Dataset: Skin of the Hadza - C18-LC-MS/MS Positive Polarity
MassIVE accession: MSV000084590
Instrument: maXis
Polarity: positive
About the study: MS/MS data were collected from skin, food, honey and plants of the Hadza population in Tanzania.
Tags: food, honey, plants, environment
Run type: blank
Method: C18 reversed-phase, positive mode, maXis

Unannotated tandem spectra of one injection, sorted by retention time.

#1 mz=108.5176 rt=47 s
96.0129;96
97.0247;87
98.0104;73
106.0363;100

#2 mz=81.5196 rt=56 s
79.0162;90
79.0321;100

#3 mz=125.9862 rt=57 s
84.9571;100
124.0593;73

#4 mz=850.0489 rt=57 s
125.0289;23
248.9117;23
319.9370;27
339.9453;28
344.7754;22
430.9232;28
431.9433;27
460.8054;25
474.7847;26
544.9332;24
562.7310;23
564.1610;22
676.0073;26
688.1393;25
695.8379;27
716.3301;38
719.8624;23
790.7778;23
808.0068;100
808.1197;25
808.9981;35
850.0518;60

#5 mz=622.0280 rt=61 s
212.9101;13
244.9269;10
252.9223;11
264.8569;16
268.9332;15
288.9326;12
289.9474;12
306.0075;11
372.8628;10
376.7851;9
432.9205;14
453.7748;14
467.3426;11
471.8319;11
477.9870;11
480.3997;10
540.0167;18
558.0149;11
561.5162;14
582.0002;10
584.7518;11
622.0233;100

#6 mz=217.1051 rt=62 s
88.9547;31
118.9483;3
143.9941;15
152.9445;24
158.9226;22
158.9978;23
163.0115;7
175.9349;24
176.9305;24
185.9848;27
186.9241;24
189.0230;22
193.0046;20
193.9448;23
194.9429;27
195.9411;32
196.0159;21
198.1343;11
198.9523;19
212.9600;28
217.1089;100

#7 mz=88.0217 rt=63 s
78.5764;3
88.0252;100

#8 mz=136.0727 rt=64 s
97.0287;28
102.9708;26
117.0050;25
118.9659;25
126.0423;30
136.0721;100

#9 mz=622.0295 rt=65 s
186.9657;14
208.9670;16
227.9608;15
254.9230;21
265.9436;14
267.9543;14
268.9870;13
274.9345;16
285.9513;12
311.9470;13
372.8996;19
457.1593;13
485.7863;16
500.8840;14
516.8995;16
519.9778;17
521.0302;16
521.8201;17
530.3063;12
539.0087;17
539.9921;15
622.0306;100

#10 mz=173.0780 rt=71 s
84.9613;53
85.0089;6
98.9493;40
110.0069;52
114.0896;77
122.0144;100
126.9498;42
131.9237;49
132.0036;64
143.9726;50
150.0159;69
151.9355;68
154.9871;36
162.0121;46
163.0038;44
164.0309;56

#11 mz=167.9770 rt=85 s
84.9576;16
85.0346;7
85.0786;6
91.9784;7
98.9501;12
105.9822;21
116.9639;18
121.9727;16
125.9851;27
130.9663;14
134.9761;12
137.9442;10
139.9773;18
143.9941;11
144.9611;40
146.9556;14
148.9719;19
149.9497;16
149.9692;42
162.0084;19
163.9571;14
167.9772;100

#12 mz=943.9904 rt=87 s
353.3918;27
532.2885;14
545.9664;19
593.6520;7
630.2395;10
634.9600;16
683.7990;26
716.6199;22
716.7263;9
763.9628;20
796.2631;12
811.1769;16
830.4979;10
834.0483;15
876.1193;5
882.2679;16
900.6400;12
920.7330;17
924.9910;14
931.9518;9
941.9628;10
943.9893;100

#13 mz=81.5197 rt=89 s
79.0160;100

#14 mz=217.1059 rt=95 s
84.9595;52
88.9491;44
99.0799;34
113.9602;32
115.9747;38
116.0261;14
125.9817;30
137.1817;36
155.1110;21
157.0808;48
159.9620;24
173.0094;60
174.0990;16
176.9315;34
177.9819;30
194.9623;45
199.0757;4
212.9482;36
217.1055;100

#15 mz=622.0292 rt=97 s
192.0256;21
209.9535;15
246.0243;15
270.9824;14
275.8445;14
285.9506;13
289.9552;15
310.9638;14
327.9589;18
333.9521;14
334.9301;18
337.9789;15
378.8772;16
420.3236;14
427.3679;15
507.7945;13
572.8583;15
577.3306;19
583.3174;13
597.6757;15
619.6294;23
622.0300;100

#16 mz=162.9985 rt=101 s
81.9446;27
82.0220;31
84.9589;52
103.0473;38
118.9830;22
120.9691;28
121.9727;38
125.9884;27
131.8392;3
137.9910;24
139.0088;33
139.9820;100
143.9980;37
144.9835;20
146.0532;33
149.9863;42
161.1384;21
163.0013;26

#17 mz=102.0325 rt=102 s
79.0168;61
79.0636;6
82.0238;15
84.9577;30
85.0273;17
88.0225;100
91.0271;14
97.0267;32
99.0304;17
99.9188;12
100.0321;38

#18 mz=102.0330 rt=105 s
79.0170;46
84.9613;3
88.0223;100
93.9954;7
97.0280;25
97.1146;3

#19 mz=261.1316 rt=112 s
129.0671;21
143.9935;17
151.1310;39
162.0064;21
170.9944;25
175.9857;36
201.9509;18
203.0311;19
203.0798;20
206.9256;21
221.0171;29
222.0025;22
222.0440;21
224.1584;21
234.0373;29
236.9235;25
237.0306;20
237.9436;21
238.9445;21
240.1230;26
259.0151;23
261.1347;100

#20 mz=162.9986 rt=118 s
80.9452;45
121.9706;14
135.9086;2
137.9864;17
138.0284;7
139.9809;100
140.0304;17
140.9834;37
141.9852;17
143.9989;5
148.9799;12
162.9993;42

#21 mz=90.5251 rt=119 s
77.7697;4
79.0167;99
79.5045;52
79.5193;53
87.0004;57
88.0215;100
90.5242;54

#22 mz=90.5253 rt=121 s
76.5109;30
79.0160;100
81.2087;12
81.5207;31
86.5266;27
88.0245;76
88.5225;33
90.5240;31

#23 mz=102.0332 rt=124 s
79.0144;62
84.9589;39
88.0239;100
97.0307;46

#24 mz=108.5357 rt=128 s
87.0025;94
96.0071;100
97.0265;100

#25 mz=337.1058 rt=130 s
85.0643;31
101.0872;3
121.0265;27
142.8494;3
164.8986;24
181.7959;3
188.1283;25
218.8883;18
218.9942;19
248.8426;12
256.9044;38
261.9094;27
267.0081;31
270.8881;28
271.0125;24
275.8947;22
277.9890;21
298.8662;36
314.8965;26
335.1711;20
335.2148;16
337.1061;100

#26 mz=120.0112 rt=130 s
88.0199;25
97.0297;100
97.9869;18
99.0447;42
101.9466;29
102.9750;28
103.0699;19
106.0236;30
109.0357;34
113.9649;25
114.9732;24
120.0130;47

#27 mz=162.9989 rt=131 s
80.9489;20
84.9633;23
117.9769;5
121.9686;50
122.0213;20
125.9887;27
134.0126;21
134.0655;2
138.9868;21
139.9862;100
140.9830;20
142.0945;13
143.9969;37
162.9994;53

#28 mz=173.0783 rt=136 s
88.0178;34
90.9024;30
95.0858;51
110.9726;40
114.0856;46
119.0590;19
121.9179;41
131.9289;44
132.9787;39
139.0417;38
143.9990;53
147.1245;4
148.9800;46
149.9547;60
150.0152;100
150.0887;8
151.9333;24
168.0249;44

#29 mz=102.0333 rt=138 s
78.9841;18
79.0161;35
79.0920;16
79.1043;6
80.0319;17
82.0202;32
88.0225;100
89.0636;4
91.0219;16
97.0302;21
97.0481;3
100.0343;16

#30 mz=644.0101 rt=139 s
84.9578;69
232.9765;75
248.8232;100
263.0200;40
355.1549;39
382.0222;71
395.1905;69
396.0724;48
397.1652;55
398.7914;78
399.1249;51
399.1527;79
480.4363;54
483.1463;54
505.8116;59
508.3366;44
518.7305;57
560.3786;71
570.3247;66
579.2524;41
583.2164;45
589.9384;48
